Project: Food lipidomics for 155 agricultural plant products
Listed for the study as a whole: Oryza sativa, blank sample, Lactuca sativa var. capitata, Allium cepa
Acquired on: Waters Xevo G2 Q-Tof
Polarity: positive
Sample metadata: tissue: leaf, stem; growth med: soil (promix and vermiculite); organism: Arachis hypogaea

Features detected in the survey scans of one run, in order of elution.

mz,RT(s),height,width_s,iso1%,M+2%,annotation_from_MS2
944.823,478,4.3e3,8,54,-,
924.807,478,2.7e3,8,61,-,
901.720,479,3.4e3,5,69,-,
966.828,481,4.4e3,6,75,21,
820.731,483,3.4e3,7,51,-,
754.727,483,5.5e3,5,-,-,
658.614,483,3.0e3,6,-,-,
782.714,483,2.6e3,5,-,-,
755.729,485,2.8e3,5,-,-,
682.648,486,4.6e3,9,57,-,
814.733,488,2.7e3,4,33,-,
772.694,489,2.1e4,5,57,18,
884.778,489,2.9e3,5,-,-,
808.737,489,2.0e3,12,-,-,
848.769,490,2.4e3,6,-,-,
846.752,492,1.9e4,6,59,-,TG 50:3; C53H96O6 [M+NH4]+
888.793,492,2.7e3,6,59,-,
872.767,492,9.5e4,6,63,21,
877.724,492,3.4e3,7,60,-,
887.785,492,2.9e3,6,-,-,
914.805,494,1.1e4,6,42,15,
913.795,494,8.8e3,6,-,-,
901.797,496,2.3e3,9,-,-,
796.736,498,3.0e3,6,-,-,
924.797,501,2.0e3,6,-,-,
939.811,501,3.6e3,11,-,-,
926.813,501,2.2e3,5,59,-,
898.783,502,3.2e4,12,66,26,TG 54:5; C57H100O6 [M+NH4]+
710.679,502,1.4e4,6,61,15,
296.258,502,4.6e3,5,16,-,
940.822,502,4.2e3,11,49,-,
415.429,502,2.6e3,6,27,-,
415.433,503,2.5e3,6,28,-,
994.863,506,3.9e3,6,72,23,
822.755,506,3.2e3,8,56,-,
886.786,506,2.7e3,3,-,-,
890.808,508,4.0e3,5,-,-,
774.712,509,9.1e3,6,61,16,
848.770,509,3.8e4,5,59,19,TG 50:2; C53H98O6 [M+NH4]+
889.800,509,4.2e3,6,-,-,
782.757,509,3.4e3,6,-,-,
891.815,510,2.0e3,7,25,14,
782.762,511,3.5e3,8,50,25,
762.713,511,3.3e3,6,59,-,
924.801,512,4.6e3,5,59,23,
810.755,512,2.4e3,8,62,-,
704.637,512,2.1e3,7,45,-,
874.786,513,1.8e4,10,60,21,TG 52:3; C55H100O6 [M+NH4]+
686.645,514,3.7e3,5,50,13,
836.770,516,2.1e3,11,58,-,
916.824,518,2.0e3,10,53,16,
900.803,520,3.0e4,6,61,22,
942.842,520,4.0e3,7,46,-,
862.787,522,2.4e3,6,49,-,
712.696,522,6.5e3,5,52,11,
409.383,525,4.9e3,6,35,7,
706.647,525,2.9e3,7,56,-,
825.770,526,4.8e3,5,27,-,
824.770,526,8.3e3,5,50,15,
964.813,526,1.1e4,10,65,31,
750.712,527,5.5e3,6,56,14,
1005.838,527,2.3e3,9,91,-,
926.816,529,8.9e3,5,66,29,
383.366,529,2.4e3,7,-,-,
840.759,530,2.4e4,6,72,21,
850.786,530,5.2e3,6,51,28,
678.616,530,4.3e3,7,43,-,
881.787,530,2.2e3,6,-,-,
1022.891,530,2.1e3,6,79,-,
882.793,530,2.3e3,6,47,-,
790.744,533,3.1e3,4,62,31,
706.650,534,3.1e3,7,50,-,
690.619,534,3.3e3,6,-,-,
791.742,534,2.2e3,3,-,-,
917.836,536,2.3e3,6,79,-,
876.801,536,1.7e4,7,61,18,C55H106NO6+
918.843,536,2.4e3,4,-,-,
953.834,538,2.1e3,7,37,-,
903.821,539,4.6e3,13,-,-,
810.784,539,2.2e3,6,-,-,
692.634,540,1.7e4,6,50,14,C47H82NO2+
397.383,540,8.5e3,7,30,-,
952.833,540,2.5e3,7,-,-,
790.744,540,2.4e3,7,-,-,
545.509,542,3.6e3,8,45,11,
409.382,542,3.4e3,8,24,-,
819.766,545,2.9e3,6,-,-,
778.742,545,4.5e4,6,62,19,
296.258,545,6.5e3,5,19,-,
483.491,545,4.7e3,5,-,-,
820.780,545,3.5e3,6,49,-,
902.817,546,7.1e3,15,-,-,
928.831,547,8.0e3,7,65,22,
842.773,550,1.2e4,6,66,20,
383.368,552,4.1e3,7,23,-,
680.633,552,5.6e3,7,45,12,
992.842,554,1.2e4,10,83,29,
830.774,554,7.8e3,5,74,18,
852.800,554,3.6e3,6,49,-,
1033.869,556,2.0e3,9,94,-,
954.845,558,7.1e3,5,71,23,
694.648,563,1.7e4,7,54,16,C47H84NO2+
397.383,564,1.2e4,8,36,4,
904.829,565,7.2e3,6,63,20,
780.757,566,2.3e4,6,53,15,
298.275,566,2.6e3,7,29,-,
830.772,567,2.8e3,5,75,-,
409.383,568,3.6e3,12,-,-,
980.860,568,3.5e3,6,54,-,
818.772,571,7.3e3,6,52,25,
545.506,571,3.2e3,6,-,-,
999.692,571,2.6e3,5,71,-,
908.818,571,4.6e4,5,67,23,
949.846,571,4.9e3,5,-,-,
950.855,571,4.8e3,6,56,-,
968.862,573,3.0e3,6,60,32,
931.853,574,2.1e3,5,-,-,
930.847,576,3.3e3,6,-,-,
956.860,576,6.9e3,6,67,-,
688.695,579,2.2e3,4,46,-,
1021.874,582,7.4e3,7,-,-,
1062.905,582,2.2e3,6,64,-,
1020.872,583,9.3e3,8,-,-,
1022.877,583,3.0e3,6,-,-,
880.830,583,2.7e3,3,59,16,
858.803,583,4.5e3,5,64,-,
909.824,584,2.8e3,5,-,-,
908.821,585,4.7e3,5,-,-,
982.877,586,7.5e3,6,63,27,
888.840,587,2.1e3,6,53,-,
756.758,587,7.8e3,6,62,13,
846.803,588,2.6e4,6,65,23,
887.832,589,2.7e3,5,-,-,
970.878,590,2.3e3,6,74,-,
806.771,590,2.2e3,5,48,-,
951.853,592,2.8e3,6,-,-,
910.836,593,2.2e4,6,69,22,
952.871,593,2.8e3,7,45,-,
806.783,593,2.8e3,5,-,-,
932.861,594,4.9e3,6,59,17,
898.835,596,2.3e3,5,-,-,
997.900,601,2.8e3,3,23,-,
846.803,601,2.3e3,6,-,-,
996.896,602,2.5e3,5,59,-,
959.882,604,2.4e3,2,-,-,
958.877,604,3.8e3,5,-,-,
1058.996,605,2.0e3,5,78,30,
910.837,606,3.9e3,6,65,-,
984.894,606,8.7e3,5,59,-,
986.903,607,2.0e3,2,-,-,
946.884,608,2.5e3,6,56,22,
848.820,609,1.1e4,5,62,18,
976.885,612,9.9e3,6,85,27,
886.837,613,1.3e4,6,60,22,
716.727,613,4.2e3,6,55,12,
1010.912,616,2.0e3,5,75,-,
784.791,619,3.2e3,4,39,-,
998.914,620,2.5e3,6,-,-,
960.897,624,5.6e3,6,78,24,
834.817,624,4.3e3,5,57,-,
914.869,630,9.2e3,5,-,-,
916.877,630,2.3e3,7,-,-,
824.821,631,6.7e3,6,77,20,
915.872,631,6.0e3,6,-,-,
874.829,633,2.8e3,2,61,26,
719.753,634,2.4e3,2,-,-,
978.902,634,6.6e3,6,74,25,
1012.928,635,2.7e3,3,79,-,
874.837,635,2.2e3,2,-,-,
718.744,635,4.1e3,5,52,-,
966.901,637,2.7e3,5,70,-,
974.910,638,2.3e3,3,-,-,
974.918,639,2.1e3,6,-,-,
409.383,640,3.5e3,7,37,7,
936.897,642,2.1e3,6,-,-,
914.871,643,4.2e3,6,-,-,
915.877,644,3.0e3,4,33,-,
812.824,652,5.1e3,5,71,18,
916.887,652,3.6e3,6,71,-,
1044.950,653,6.8e3,6,80,32,
988.928,653,2.3e3,6,-,-,
955.905,655,2.2e3,6,-,-,
954.904,656,3.7e3,5,-,-,
902.875,666,2.0e3,6,-,-,
892.885,676,2.0e3,6,-,-,
1047.968,676,4.1e3,6,42,9,
409.383,677,3.2e3,10,-,-,
1046.966,677,4.6e3,6,-,-,
942.904,678,4.1e3,6,65,24,
840.854,686,4.1e3,6,69,-,
880.885,701,2.4e3,7,71,-,
970.931,718,3.0e3,6,64,-,
868.881,732,2.3e3,6,65,24,
144.983,804,2.3e3,12,-,-,
